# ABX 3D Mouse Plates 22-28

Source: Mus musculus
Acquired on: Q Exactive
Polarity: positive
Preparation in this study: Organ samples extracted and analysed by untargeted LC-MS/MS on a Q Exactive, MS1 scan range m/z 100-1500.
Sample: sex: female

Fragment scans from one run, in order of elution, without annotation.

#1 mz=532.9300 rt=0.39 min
98.9842 118
140.9947 467
168.9897 999
248.9557 75
266.9663 419

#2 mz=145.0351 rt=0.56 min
72.0811 162
84.9599 119
97.0075 53
104.0088 40
112.1120 49
118.9674 22
121.9660 71
122.0192 999
129.1386 31

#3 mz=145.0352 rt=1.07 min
72.0811 47
84.9598 164
97.0077 57
102.9703 26
104.0085 34
118.0651 104
121.9662 53
122.0192 999
123.0227 26

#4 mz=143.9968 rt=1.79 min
84.9598 999
97.0076 51
102.9703 134
104.0087 44
116.9717 38
120.0235 112
120.9809 45
121.9662 51
122.0192 854

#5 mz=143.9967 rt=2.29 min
56.9653 27
78.9971 32
84.9598 988
97.0076 68
102.9702 170
104.0087 34
116.0015 25
116.9718 33
120.0236 147
120.9807 29
121.9662 60
122.0191 999

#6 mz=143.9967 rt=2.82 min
78.9973 24
79.0179 21
84.9598 815
97.0075 80
102.9701 138
104.0085 27
116.0016 23
120.0235 184
120.9806 44
121.9660 57
122.0192 999
134.0123 25

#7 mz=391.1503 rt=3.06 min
52.0135 51
55.9667 49
119.0671 60
152.0705 999
160.0487 65
166.0504 85
170.0804 60
180.0655 342
271.1073 82
299.1025 125
313.1198 66
391.1457 400

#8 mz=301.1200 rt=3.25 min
143.9556 67
206.9290 131
227.1179 254
240.0886 99
241.0968 219
255.1125 999
256.0953 419
283.1079 309
301.1174 92

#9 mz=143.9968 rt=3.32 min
78.9972 21
79.0178 40
84.9598 770
97.0076 79
102.9702 113
104.0082 29
120.0235 142
120.9804 32
121.9659 67
122.0191 999
134.0124 22
140.0296 22

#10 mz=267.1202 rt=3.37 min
95.0851 82
140.9946 323
168.9896 126
188.0698 76
267.1197 999

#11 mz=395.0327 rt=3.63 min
191.9520 22
195.2496 21
349.0290 33
352.0144 42
367.0384 953
368.0403 75
370.0259 86
371.0959 21
378.4666 22
385.0487 999
386.0515 106
390.0536 26

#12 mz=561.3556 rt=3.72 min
64.0511 22
121.8493 28
126.0219 999
145.1009 40
147.1172 42
159.1171 41
161.1329 58
173.1322 47
199.1494 34
337.2525 150
397.9624 30
462.2669 248
480.2781 392
481.2731 51
561.3516 43

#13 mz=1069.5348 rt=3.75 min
50.0767 50
96.9869 69
148.0036 134
205.8052 74
271.8024 64
500.2139 965
501.2165 93
518.2232 999
536.2327 451
787.7463 77
935.2318 84
936.8745 85

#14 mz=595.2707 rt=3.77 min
104.1069 299
184.0730 120
448.7968 56
460.0521 59
520.6162 60
536.8649 57
554.2453 999
555.2460 96

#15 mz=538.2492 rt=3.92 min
55.9787 53
148.0037 999
464.2748 68
520.2474 108
538.2508 494

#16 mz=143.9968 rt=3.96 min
56.9653 21
78.9973 25
79.0179 49
84.9598 777
88.0231 26
97.0077 92
102.9702 99
104.0085 42
116.0018 24
120.0236 174
120.9805 35
121.9662 88
122.0192 999
134.0125 20
140.0296 20

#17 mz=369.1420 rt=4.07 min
177.7918 30
269.0705 37
286.0698 41
294.8444 42
337.1154 999
338.1167 119
357.9370 34

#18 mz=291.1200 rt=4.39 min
247.1284 64
291.1200 999

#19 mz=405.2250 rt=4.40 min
50.9571 40
80.9478 83
274.8881 55
405.2302 999

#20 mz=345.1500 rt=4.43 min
53.0025 52
95.8857 70
232.9281 274
250.9388 86
253.0972 161
269.1278 371
271.1076 455
285.1228 999

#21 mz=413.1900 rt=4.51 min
76.0396 106
88.8687 55
122.9808 50
413.1929 999

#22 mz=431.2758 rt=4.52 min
81.0705 823
104.8852 752
143.0140 999
153.0874 844
212.0497 840
323.0583 911

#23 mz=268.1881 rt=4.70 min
211.0867 34
225.1024 63
226.1102 223
239.0809 151
241.1329 115
250.1779 562
251.1813 26
253.0973 28
254.0781 33
254.1048 999
268.1881 730

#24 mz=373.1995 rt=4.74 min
52.0006 47
54.0610 54
59.9423 46
145.1017 70
152.1176 57
196.0524 74
275.1353 53
354.2504 137
355.2628 141
373.1981 999

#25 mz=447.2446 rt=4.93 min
78.9958 14
201.2478 16
393.2077 72
395.7991 20
411.2219 259
429.2299 237
430.2330 24
447.2417 999

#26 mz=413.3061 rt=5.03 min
67.0546 47
81.0701 101
95.0856 77
109.1009 64
119.0852 54
145.1015 73
147.1171 66
159.1170 98
161.1324 56
215.1789 59
227.1793 113
232.9290 53
241.1957 117
255.2104 56
357.2560 62
413.3053 999

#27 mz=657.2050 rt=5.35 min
70.0654 22
72.0811 25
86.0965 51
110.0714 21
120.0806 21
498.1509 56
557.1635 315
558.1677 50
616.1771 999
617.1797 160

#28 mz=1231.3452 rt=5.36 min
70.0655 32
84.0449 25
91.9101 37
481.0761 24
496.1499 25
497.1464 90
498.1498 999
499.1554 33
511.1573 110
524.1290 113
535.1594 39
537.1361 101
542.1400 222
555.1514 123
556.1544 226
557.1608 94
569.1674 32
570.1755 151
571.1780 285
579.1503 81
597.1583 86
615.1697 737
616.1756 314
1008.0453 25

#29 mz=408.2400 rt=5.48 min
74.9789 59
80.9482 148
110.1151 64
114.0246 83
180.1965 77
233.2425 78
295.7139 73
313.7112 76
408.2425 999

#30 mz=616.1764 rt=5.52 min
498.1497 150
499.1536 23
557.1632 487
558.1649 81
616.1764 999

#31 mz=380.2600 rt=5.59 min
79.0547 29
81.0700 26
82.0650 190
93.0700 25
107.0847 22
251.0770 21
264.2682 999
265.2719 161

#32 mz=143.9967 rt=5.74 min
56.9653 29
70.0128 26
79.0181 177
84.9598 855
88.0233 81
97.0076 69
97.9912 28
102.9702 147
104.0085 36
116.0020 36
120.0234 83
120.9808 36
121.9662 189
122.0192 999
134.0127 37
140.0299 25

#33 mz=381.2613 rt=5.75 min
53.9638 17
80.9479 57
256.0440 26
279.3069 24
381.2605 999

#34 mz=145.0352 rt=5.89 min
62.9294 27
84.9598 100
97.0077 57
104.0086 37
121.9662 146
122.0192 999
140.0298 28
145.0352 26

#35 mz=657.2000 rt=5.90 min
64.9701 39
72.0812 44
96.0276 45
198.0268 42
220.1033 38
528.2354 56
555.0081 45
557.1663 181
588.5835 49
616.1794 999
617.1813 163

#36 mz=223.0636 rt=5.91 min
58.0657 535
83.9528 410
84.9595 641
163.0392 466
176.9813 891
199.9959 999

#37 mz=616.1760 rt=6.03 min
104.1068 24
498.1494 153
499.1533 27
557.1631 516
558.1657 65
616.1769 999

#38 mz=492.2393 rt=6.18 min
53.0648 27
56.0351 28
136.9315 161
154.9417 264
172.9519 261
190.9621 58
197.9840 53
210.9678 218
221.1106 34
228.9784 212
341.0388 37
431.1869 62
449.1972 999
450.2008 148
465.3932 36
467.2103 58
492.2394 152

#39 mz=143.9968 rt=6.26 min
56.9652 50
62.9294 60
70.0130 153
79.0181 751
84.9598 954
88.0232 287
97.0077 46
97.9915 33
102.9702 135
104.0087 43
116.9715 27
120.0234 74
120.9648 38
120.9807 45
121.9661 345
122.0192 999
134.0126 20
140.0301 35

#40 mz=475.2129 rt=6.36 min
79.0038 52
80.9478 62
96.0164 57
110.0505 61
136.9311 105
154.9419 283
172.9525 273
210.9676 326
228.9784 245
242.9712 67
339.2213 73
357.1623 60
433.2167 59
457.2004 85
475.2127 999

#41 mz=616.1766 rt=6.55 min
59.0497 58
86.0963 14
206.1190 17
224.1281 26
371.2446 18
433.2942 58
498.1491 161
499.1523 21
557.1640 423
557.2878 15
558.1666 99
616.1769 999

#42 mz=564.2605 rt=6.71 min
55.0268 31
86.0966 47
136.9311 70
154.9420 195
172.9523 276
184.0729 137
190.9625 50
210.9679 306
211.9646 45
228.9788 248
229.7803 37
229.9731 76
286.0009 42
305.1219 53
459.2175 92
477.2293 999
478.2308 160
495.2378 73
534.2499 310

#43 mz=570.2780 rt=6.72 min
76.0625 69
124.9375 299
159.8521 78
163.1049 63
225.8436 79
293.3369 71
433.1278 81
465.2353 999
483.2443 559
513.7023 75

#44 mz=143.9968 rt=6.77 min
56.9653 40
62.9294 101
70.0128 110
79.0181 541
84.9598 999
88.0232 265
97.0077 51
101.9499 25
102.9704 186
103.9555 77
116.0016 25
116.9718 65
120.0238 53
120.9649 43
121.9661 756
122.0192 667
134.0122 22

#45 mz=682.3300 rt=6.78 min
86.0964 137
122.0378 53
146.9819 119
184.0732 999
265.9281 61
312.2813 58
329.3518 59
341.3038 87
388.7719 69

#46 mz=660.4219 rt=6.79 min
60.0812 34
73.0517 32
73.0690 30
86.0966 344
94.0172 34
128.8863 32
146.9818 227
184.0732 999
189.8966 34
235.7699 36
477.3544 193
601.3451 50

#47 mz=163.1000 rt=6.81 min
69.0704 23
71.9295 21
72.9374 213
82.0141 27
82.0289 31
90.9476 65
93.0697 26
100.0243 184
105.0337 178
107.0854 27
108.9586 19
112.9670 23
113.9638 932
118.0343 36
121.0755 19
122.0714 86
123.0790 36
131.9744 397
133.9533 30
136.0867 26
140.0296 22
140.9724 35
146.0709 39
163.0978 999

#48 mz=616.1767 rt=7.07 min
60.9546 26
62.9583 26
296.1932 30
498.1481 166
557.1627 510
558.1670 53
564.0637 35
616.1769 999

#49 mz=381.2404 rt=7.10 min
80.9478 130
145.0431 94
381.2399 999

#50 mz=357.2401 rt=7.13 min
54.0812 13
80.9480 27
90.9768 136
158.9646 21
220.9347 37
223.2656 15
357.2401 999

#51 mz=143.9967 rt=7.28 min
56.9653 47
62.9295 141
70.0129 107
79.0180 353
84.9598 616
88.0233 198
102.9701 84
103.9557 102
116.9717 54
120.9650 119
121.9661 999
122.0193 251
134.0127 32
